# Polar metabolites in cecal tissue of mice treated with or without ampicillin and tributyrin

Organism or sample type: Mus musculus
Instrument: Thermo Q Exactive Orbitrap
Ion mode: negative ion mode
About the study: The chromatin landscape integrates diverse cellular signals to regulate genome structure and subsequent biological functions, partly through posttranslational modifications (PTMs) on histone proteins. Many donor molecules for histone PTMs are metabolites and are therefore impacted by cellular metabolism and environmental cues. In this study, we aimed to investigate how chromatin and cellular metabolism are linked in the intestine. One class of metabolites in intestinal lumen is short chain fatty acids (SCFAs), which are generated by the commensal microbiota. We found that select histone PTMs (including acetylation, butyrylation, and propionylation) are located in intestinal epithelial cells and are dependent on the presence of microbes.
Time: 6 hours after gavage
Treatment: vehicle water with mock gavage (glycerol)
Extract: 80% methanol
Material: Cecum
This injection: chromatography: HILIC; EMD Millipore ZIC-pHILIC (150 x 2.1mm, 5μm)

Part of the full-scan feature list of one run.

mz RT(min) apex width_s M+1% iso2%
242.034 13.99 9.6e5 17 10 3
251.018 14.05 8.0e5 17 - -
72.999 14.08 4.9e5 9 - -
499.052 14.09 2.4e6 13 12 16
624.066 14.09 8.2e5 15 16 24
749.081 14.09 6.5e5 28 21 28
572.080 14.09 5.1e5 13 19 5
124.007 14.11 2.0e8 21 2 4
145.062 14.11 1.7e7 17 5 1
249.022 14.11 9.4e6 17 4 -
79.957 14.11 2.8e6 21 - -
125.007 14.11 1.6e6 21 - -
127.051 14.11 8.0e5 17 - -
167.997 14.11 7.6e5 17 - -
125.004 14.11 7.3e5 19 - -
288.120 14.15 9.8e5 17 12 -
106.041 14.18 1.7e6 8 - -
195.051 14.24 4.6e6 17 7 1
112.052 14.27 7.7e5 256 - -
165.040 14.40 1.3e6 15 5 -
173.009 14.43 1.1e6 19 7 -
226.996 14.43 8.5e5 13 7 31
128.010 14.43 7.6e5 34 - -
74.025 14.43 6.1e5 17 2 -
131.046 14.46 2.0e6 12 4 3
106.041 14.46 1.3e6 8 - -
61.988 14.46 9.2e5 28 - -
107.036 14.46 4.9e5 8 - -
101.025 14.53 6.4e5 59 - -
664.118 14.66 2.2e6 13 23 5
462.093 14.66 7.8e5 15 17 3
662.102 14.69 5.3e6 15 25 -
540.054 14.69 5.0e6 15 18 4
561.112 14.69 2.0e6 15 18 4
538.083 14.69 7.0e5 13 20 -
214.049 14.71 6.8e6 17 6 1
104.036 14.74 1.9e6 18 3 -
693.119 14.75 7.1e6 15 25 6
346.056 14.77 1.3e7 15 10 2
174.088 14.77 1.3e6 17 7 -
174.017 14.77 1.2e6 20 - -
131.083 14.77 7.1e5 17 5 -
522.088 14.81 4.3e6 15 18 4
175.025 14.90 2.7e7 17 7 1
115.004 14.90 9.5e5 17 5 -
359.043 14.93 1.0e6 15 13 3
653.140 14.94 1.7e6 11 24 7
306.077 14.99 6.9e6 21 10 4
228.064 15.12 3.3e6 17 6 1
168.043 15.15 2.4e6 17 4 -
78.959 15.18 1.6e6 17 - -
110.985 15.22 2.1e6 15 1 -
286.060 15.25 5.3e5 15 10 5
146.046 15.31 9.3e7 15 6 1
128.035 15.31 8.2e6 19 5 1
102.056 15.31 3.4e6 15 4 -
147.030 15.31 2.2e6 19 - -
161.046 15.31 5.6e5 19 7 -
188.056 15.34 3.8e6 15 8 -
106.041 15.44 7.7e5 8 - -
101.025 15.47 7.7e5 42 - -
367.105 15.47 5.8e5 13 11 -
111.009 15.47 5.3e5 10 7 -
225.062 15.50 4.7e6 19 8 -
179.056 15.50 1.1e6 19 7 -
132.030 15.57 3.3e7 15 5 1
88.041 15.57 1.9e6 17 3 -
115.004 15.57 6.5e5 17 5 -
240.051 15.60 7.8e5 12 14 -
111.009 15.60 5.5e5 25 - -
174.041 15.63 1.1e7 15 7 1
147.030 15.63 3.9e6 35 6 -
191.020 15.63 2.9e6 57 7 -
129.019 15.63 2.5e6 48 - -
87.009 15.63 1.8e6 52 - -
533.106 15.64 7.9e5 15 18 4
273.038 15.66 7.4e5 15 10 -
85.030 15.66 5.4e5 50 - -
209.030 15.76 6.7e5 40 8 -
455.085 15.80 9.9e5 23 18 4
171.006 15.82 1.4e7 17 4 -
343.020 15.82 2.5e6 13 7 3
78.959 15.82 1.1e6 15 - -
363.034 15.82 1.0e6 17 11 3
381.044 15.82 5.7e5 15 11 8
470.038 15.89 5.7e5 15 12 3
298.024 15.92 2.0e6 21 9 4
558.065 15.92 6.0e6 15 17 4
495.043 15.92 2.9e6 15 14 4
323.029 15.95 1.7e6 15 - -
316.034 15.95 6.6e5 21 9 4
622.060 15.96 6.6e5 13 19 6
647.065 15.99 7.1e5 13 21 7
515.056 15.99 5.3e5 13 16 5
426.022 16.05 8.5e5 17 11 -
493.027 16.08 6.6e5 13 14 -
168.991 16.11 5.5e5 17 4 -
133.014 16.17 1.8e6 15 4 -
210.029 16.17 5.5e5 13 - -
606.075 16.18 2.2e7 15 20 5
99.009 16.20 1.1e6 17 4 -
117.019 16.23 4.0e7 15 4 1
73.029 16.23 3.4e6 15 4 -
613.140 16.24 3.8e6 15 22 6
347.040 16.27 8.5e5 17 11 2
140.012 16.33 5.4e6 21 2 1
103.004 16.33 7.6e5 21 4 -
147.030 16.36 6.2e6 15 5 1
106.041 16.36 7.6e5 8 - -
193.035 16.46 9.4e5 16 8 -
333.059 16.56 5.0e5 12 10 -
229.012 16.59 1.0e6 19 5 -
145.014 16.62 1.4e6 17 7 -
101.025 16.62 8.6e5 21 - -
106.041 16.65 6.0e5 8 - -
254.982 16.68 1.3e6 23 6 -
96.970 16.72 4.9e7 21 0 1
194.946 16.72 1.3e7 19 - -
78.959 16.72 9.4e6 21 - -
176.936 16.72 9.0e6 19 - -
314.019 16.72 1.5e6 29 9 5
292.923 16.72 1.5e6 19 - -
512.823 16.75 8.1e5 17 5 4
445.054 16.79 1.1e6 15 12 3
168.991 16.88 5.2e5 15 - -
133.014 17.00 1.3e8 17 4 1
115.004 17.00 9.5e6 19 4 1
275.022 17.00 1.3e6 11 10 -
71.014 17.04 1.8e6 21 - -
505.989 17.17 1.4e6 17 12 3
296.008 17.26 9.7e5 83 9 5
565.048 17.26 1.2e7 15 17 5
362.051 17.39 1.2e6 17 11 2
135.030 17.42 7.1e6 23 4 1
207.015 17.42 1.9e6 19 8 2
195.992 17.55 3.5e6 19 5 4
124.007 17.58 1.7e6 19 2 5
152.002 17.58 1.2e6 19 4 4
184.986 17.80 8.8e5 19 4 -
209.030 17.87 6.0e5 29 - -
535.085 17.91 1.5e6 17 40 -
230.997 17.96 7.0e5 19 8 5
191.020 18.00 8.8e5 42 - -
259.013 18.06 8.4e5 15 7 5
633.128 18.16 5.1e5 11 24 9
611.145 18.25 3.7e7 15 26 10
305.069 18.28 2.7e6 17 24 -
88.988 18.28 7.8e5 17 3 -
128.010 18.31 6.9e5 15 - -
649.101 18.31 3.1e6 17 27 18
687.057 18.31 9.0e5 17 28 -
173.009 18.34 5.8e5 15 7 -
725.013 18.38 6.5e5 15 31 33
554.123 18.38 5.7e5 15 23 8
96.960 18.50 3.5e6 15 - -
128.960 18.69 2.5e7 29 2 8
100.965 18.69 1.5e6 29 1 9
266.872 18.69 1.1e6 21 4 22
95.986 18.69 7.5e5 31 - -
238.877 18.69 5.7e5 21 3 21
144.954 18.69 5.0e5 27 - -
191.020 18.72 1.8e6 21 7 2
116.960 18.72 5.7e5 33 - -
123.981 18.76 6.8e5 31 - -
250.898 18.85 8.1e5 13 4 15
128.010 18.88 9.8e5 37 4 -
234.924 18.95 1.1e6 15 4 10
56.996 19.04 1.4e6 35 - -
288.953 19.08 8.8e5 21 5 -
112.986 19.11 7.5e7 31 2 1
248.960 19.11 2.5e6 21 5 -
180.973 19.11 2.2e6 23 4 2
220.966 19.11 1.2e6 23 - -
84.991 19.14 9.9e6 33 1 1
152.978 19.14 3.9e6 25 - -
218.950 19.14 3.8e6 21 - -
286.937 19.14 1.3e6 19 5 -
316.948 19.14 1.0e6 21 8 -
258.942 19.14 9.6e5 21 - -
190.955 19.17 1.9e6 21 - -
100.986 19.17 8.4e5 35 - -
256.927 19.17 5.3e5 19 - -
108.007 19.17 5.0e5 31 - -
145.098 19.24 1.0e6 21 8 -
173.104 19.59 1.0e6 23 7 -
128.010 19.62 1.5e6 458 4 1
194.906 20.51 5.6e5 107 - -
116.929 20.61 1.7e6 111 - -
112.937 21.73 2.5e6 20 - -
158.979 23.92 5.8e5 423 - -
61.988 24.41 8.5e5 528 - -
88.041 28.86 4.9e5 40 - -
88.040 29.15 5.2e5 41 - -
61.988 29.38 4.9e5 45 - -
61.988 29.55 5.1e5 10 - -
61.988 29.75 5.8e5 14 - -
